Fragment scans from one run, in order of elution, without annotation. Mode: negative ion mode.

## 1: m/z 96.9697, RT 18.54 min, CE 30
78.9591 999
96.9696 105

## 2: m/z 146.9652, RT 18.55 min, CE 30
58.9587 115
61.9881 999
84.0210 77
102.9485 203

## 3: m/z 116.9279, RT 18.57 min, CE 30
66.9311 38
96.8691 47
99.9258 222
116.9278 999

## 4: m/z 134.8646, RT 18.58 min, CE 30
51.8593 24
57.3612 29
59.1259 31
65.9985 44
74.5858 28
80.2692 27
134.8647 999

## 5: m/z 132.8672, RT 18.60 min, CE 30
65.2704 30
67.8649 34
70.5936 33
98.2385 35
132.8671 999

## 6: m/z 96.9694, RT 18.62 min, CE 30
78.9589 999
96.9695 101

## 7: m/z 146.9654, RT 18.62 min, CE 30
61.9882 999
87.9253 134
102.9486 153

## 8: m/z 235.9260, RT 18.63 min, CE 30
74.7979 426
103.9202 999
158.7265 479
175.6770 448
185.4851 517
192.8547 525
209.0553 517
211.3626 480

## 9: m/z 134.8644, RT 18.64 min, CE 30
82.8879 25
89.7007 26
91.2212 27
134.8647 999

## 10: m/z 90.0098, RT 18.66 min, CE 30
61.3545 33
69.0807 30
90.0098 999

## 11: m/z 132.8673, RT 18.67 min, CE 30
51.9247 26
56.9018 34
122.1363 30
132.8671 999

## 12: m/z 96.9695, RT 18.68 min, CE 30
78.9591 999
96.9696 114

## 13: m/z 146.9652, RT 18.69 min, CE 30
61.9882 999
87.9254 115
102.9487 205
109.9156 80

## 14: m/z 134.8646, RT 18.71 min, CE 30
57.9172 25
57.9869 23
77.0521 24
134.8648 999

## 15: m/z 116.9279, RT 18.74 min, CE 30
51.7845 50
70.7592 43
99.9260 230
103.8119 47
116.9279 999

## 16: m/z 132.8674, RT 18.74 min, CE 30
52.0373 30
63.8260 29
68.4313 36
72.7366 27
94.3581 34
97.7272 27
132.8672 999

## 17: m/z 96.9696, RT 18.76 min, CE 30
78.9590 999
96.9695 104

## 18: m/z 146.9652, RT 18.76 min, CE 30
58.9586 85
61.9881 999
68.9955 92
102.9487 172

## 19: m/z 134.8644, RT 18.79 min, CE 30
71.0409 28
82.5295 27
97.6859 25
117.1990 26
134.8646 999

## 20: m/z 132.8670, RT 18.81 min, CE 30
53.3745 29
63.7391 25
70.8511 26
74.3856 30
99.4594 32
103.2379 31
118.5082 30
132.8670 999

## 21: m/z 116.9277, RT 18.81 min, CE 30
67.6140 44
85.3309 45
92.9567 47
99.9253 245
111.6236 49
116.9276 999

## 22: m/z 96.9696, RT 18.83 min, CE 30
78.9590 999
96.9696 106

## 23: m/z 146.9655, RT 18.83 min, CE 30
57.7034 82
61.9881 999
64.7738 67
66.8054 64
72.1845 82
87.9250 81
102.9484 212

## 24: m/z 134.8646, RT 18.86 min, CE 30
61.5021 28
88.1450 25
105.7610 32
134.8646 999

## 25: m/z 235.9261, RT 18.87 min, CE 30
62.1092 413
75.1913 496
89.8810 401
103.9201 999
132.9751 405
157.4698 469
211.3523 702

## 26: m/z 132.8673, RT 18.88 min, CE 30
57.0587 30
64.9931 33
71.8884 30
132.8672 999

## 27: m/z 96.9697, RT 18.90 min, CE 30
78.9591 999
96.9696 99

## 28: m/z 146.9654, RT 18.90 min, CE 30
51.0362 67
58.9590 92
61.9882 999
70.0491 64
102.9484 160
112.9865 67
123.0724 76

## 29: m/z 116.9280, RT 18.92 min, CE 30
87.9041 41
95.9185 43
99.9258 213
116.9278 999

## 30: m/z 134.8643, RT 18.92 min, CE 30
52.3613 27
63.8156 26
94.4950 32
134.8646 999

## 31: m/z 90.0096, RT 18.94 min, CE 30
64.9398 42
64.9445 38
65.6481 36
69.5382 33
90.0097 999

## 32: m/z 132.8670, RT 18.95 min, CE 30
55.7029 31
60.3143 36
103.0547 29
132.8671 999

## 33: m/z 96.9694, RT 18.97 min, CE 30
78.9591 999
96.9697 97

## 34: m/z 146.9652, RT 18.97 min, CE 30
58.9589 64
61.9882 999
102.9488 150

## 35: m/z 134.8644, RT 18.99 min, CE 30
53.0065 27
74.2989 32
79.7210 28
119.8273 31
134.8646 999

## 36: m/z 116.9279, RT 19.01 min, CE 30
76.8948 50
99.9257 262
116.9277 999

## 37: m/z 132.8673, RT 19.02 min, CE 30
54.5396 34
57.1922 33
63.0008 30
91.7988 29
102.8640 35
129.4727 32
132.8671 999

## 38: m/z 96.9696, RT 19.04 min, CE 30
78.9589 999
96.9693 95

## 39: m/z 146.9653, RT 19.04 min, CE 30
61.9882 999
68.9958 103
74.9780 65
102.9486 143
133.0722 68

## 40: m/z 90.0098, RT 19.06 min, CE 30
60.1407 28
62.6462 31
66.9511 28
70.9396 25
71.2374 29
90.0097 999

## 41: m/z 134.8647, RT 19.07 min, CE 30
53.2912 34
61.6861 36
134.8647 999

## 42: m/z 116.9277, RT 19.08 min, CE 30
50.1343 40
51.1237 40
60.7794 47
80.1551 55
90.8132 49
99.9254 289
116.9276 999

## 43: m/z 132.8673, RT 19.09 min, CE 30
51.7453 30
55.3824 30
74.2733 28
83.7131 27
92.3593 31
103.3176 38
132.8672 999

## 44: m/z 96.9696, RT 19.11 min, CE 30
78.9592 999
96.9697 104

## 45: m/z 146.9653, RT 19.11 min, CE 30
61.9880 999
68.9955 65
87.9250 82
102.9483 105

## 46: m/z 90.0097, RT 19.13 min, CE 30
60.3948 30
64.1922 36
64.6548 34
76.8304 29
80.1222 31
90.0096 999

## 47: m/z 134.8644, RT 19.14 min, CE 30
55.8953 24
103.8864 25
122.8643 26
134.8646 999

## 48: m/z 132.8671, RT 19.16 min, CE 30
51.6431 33
56.0322 31
60.7904 28
132.8671 999

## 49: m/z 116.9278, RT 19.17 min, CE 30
53.7916 43
54.2010 44
61.9501 45
83.4709 47
95.5784 43
99.9258 301
116.9280 999

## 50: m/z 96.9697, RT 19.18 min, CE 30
78.9591 999
96.9696 95

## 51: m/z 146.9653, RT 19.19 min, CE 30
61.9883 999
68.0883 80
87.9251 94
102.9489 225

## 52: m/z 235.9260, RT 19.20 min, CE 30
56.6090 447
58.6616 417
63.5176 468
65.7555 390
68.1895 473
72.7733 459
74.1455 478
83.7156 438
86.8088 476
87.9250 514
94.0746 428
103.9199 999
110.4800 487

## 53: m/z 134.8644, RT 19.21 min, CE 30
52.6461 33
70.6964 33
102.5769 33
107.9118 39
134.8647 999

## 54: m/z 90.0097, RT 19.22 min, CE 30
50.4226 28
60.1708 27
63.5183 27
63.5945 29
69.4294 27
79.6276 29
88.2404 34
90.0098 999

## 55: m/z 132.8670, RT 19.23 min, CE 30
80.7245 27
106.6535 30
128.2291 26
132.8671 999

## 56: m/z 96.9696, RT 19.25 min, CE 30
78.9588 999
96.9694 102

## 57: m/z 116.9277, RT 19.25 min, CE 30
63.9218 44
74.0983 39
99.9261 277
116.9278 999

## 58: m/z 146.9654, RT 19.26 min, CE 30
61.9881 999
68.9959 87
102.9485 129
109.8796 75

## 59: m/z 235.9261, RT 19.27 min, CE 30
57.0391 474
77.0224 387
77.9354 391
99.8600 452
103.9200 999
185.7810 467
209.2251 549

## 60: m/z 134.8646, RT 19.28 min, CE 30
50.0547 30
73.1418 32
134.8647 999

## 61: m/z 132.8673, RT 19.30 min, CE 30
111.1948 28
132.8670 999

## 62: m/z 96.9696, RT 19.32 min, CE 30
78.9591 999
96.9697 107

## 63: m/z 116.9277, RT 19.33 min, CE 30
61.7735 48
89.2076 49
99.9258 206
116.9278 999

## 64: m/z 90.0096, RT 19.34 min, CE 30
59.0466 32
90.0096 999

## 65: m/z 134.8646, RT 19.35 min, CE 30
57.0893 29
64.0654 26
75.9706 31
134.8646 999

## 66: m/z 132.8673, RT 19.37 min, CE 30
66.0661 36
124.0940 29
132.8672 999

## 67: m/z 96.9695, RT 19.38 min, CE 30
78.9591 999
96.9697 102

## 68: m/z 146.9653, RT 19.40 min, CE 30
61.9883 999
68.9953 94
77.9193 80
87.9254 91
102.9488 161

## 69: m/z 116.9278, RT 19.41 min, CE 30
73.0298 41
95.8417 50
99.9258 194
116.9279 999

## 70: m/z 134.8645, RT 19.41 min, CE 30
65.1443 24
74.8425 26
122.1592 31
134.8647 999

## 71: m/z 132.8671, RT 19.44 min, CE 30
53.9505 28
56.0062 28
127.1234 34
132.8670 999

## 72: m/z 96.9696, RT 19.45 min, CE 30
78.9591 999
96.9696 103

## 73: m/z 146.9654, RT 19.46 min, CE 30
58.9586 91
61.9883 999
68.9956 67
87.9255 87
92.9158 68
102.9484 136
144.1835 63

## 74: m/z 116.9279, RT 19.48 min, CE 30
53.8933 42
68.0944 44
99.9258 220
116.9279 999

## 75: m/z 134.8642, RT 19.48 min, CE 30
61.7264 28
82.6985 28
111.7486 28
118.5183 32
121.8530 40
134.8647 999

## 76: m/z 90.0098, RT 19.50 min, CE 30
54.1724 30
58.3077 30
73.4832 42
78.2042 34
86.1664 32
90.0096 999

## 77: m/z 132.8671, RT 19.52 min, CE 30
52.3948 29
57.7585 29
61.7434 30
72.9795 28
74.0530 33
110.2480 31
130.6161 35
132.8673 999

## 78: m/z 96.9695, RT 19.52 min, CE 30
78.9588 999
96.9694 98

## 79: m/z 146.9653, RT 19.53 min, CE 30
61.9881 999
68.9957 83
84.1117 65
87.9253 101
102.9483 163

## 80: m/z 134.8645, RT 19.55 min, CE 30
94.0334 30
134.8645 999

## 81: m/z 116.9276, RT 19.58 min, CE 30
51.5448 39
64.5337 43
67.2532 43
96.7672 45
99.9257 273
116.9280 999

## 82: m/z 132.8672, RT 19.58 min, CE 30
121.9450 27
124.9158 26
132.8670 999

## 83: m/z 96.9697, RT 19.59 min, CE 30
78.9591 999
96.9697 95

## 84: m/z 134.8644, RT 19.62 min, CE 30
51.3892 27
60.7639 25
67.5838 24
69.3418 29
126.0564 29
134.8648 999

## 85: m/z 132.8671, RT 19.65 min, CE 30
68.0286 24
72.9376 29
123.0855 31
132.8670 999

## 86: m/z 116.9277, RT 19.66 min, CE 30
57.6160 46
62.2942 55
67.3166 50
99.9261 242
116.9279 999

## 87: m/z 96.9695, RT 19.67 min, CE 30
78.9592 999
96.9697 89

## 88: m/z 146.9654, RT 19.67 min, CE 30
61.9882 999
75.0329 71
102.9485 207
132.1736 73

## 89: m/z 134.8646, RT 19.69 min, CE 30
54.2439 27
54.6658 27
62.4310 29
62.4922 27
67.5855 32
103.8012 26
104.7560 25
117.3833 29
117.7099 32
124.5224 30
124.9419 28
126.2886 26
130.5708 30
134.8647 999

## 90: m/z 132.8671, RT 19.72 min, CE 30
53.0469 35
54.0109 32
80.0897 31
132.8672 999

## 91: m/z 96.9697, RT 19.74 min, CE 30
78.9590 999
96.9696 104

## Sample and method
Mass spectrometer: Thermo Q Exactive HF hybrid Orbitrap
Sample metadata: run type: pooled QC; chromatography: HILIC; XBridge BEH Amide (100 x 2.1mm,2.5um); material: HEK cells
Title: Photoaffinity ligand of Cystic Fibrosis corrector VX-445 identifies SCCPDH as an off-target
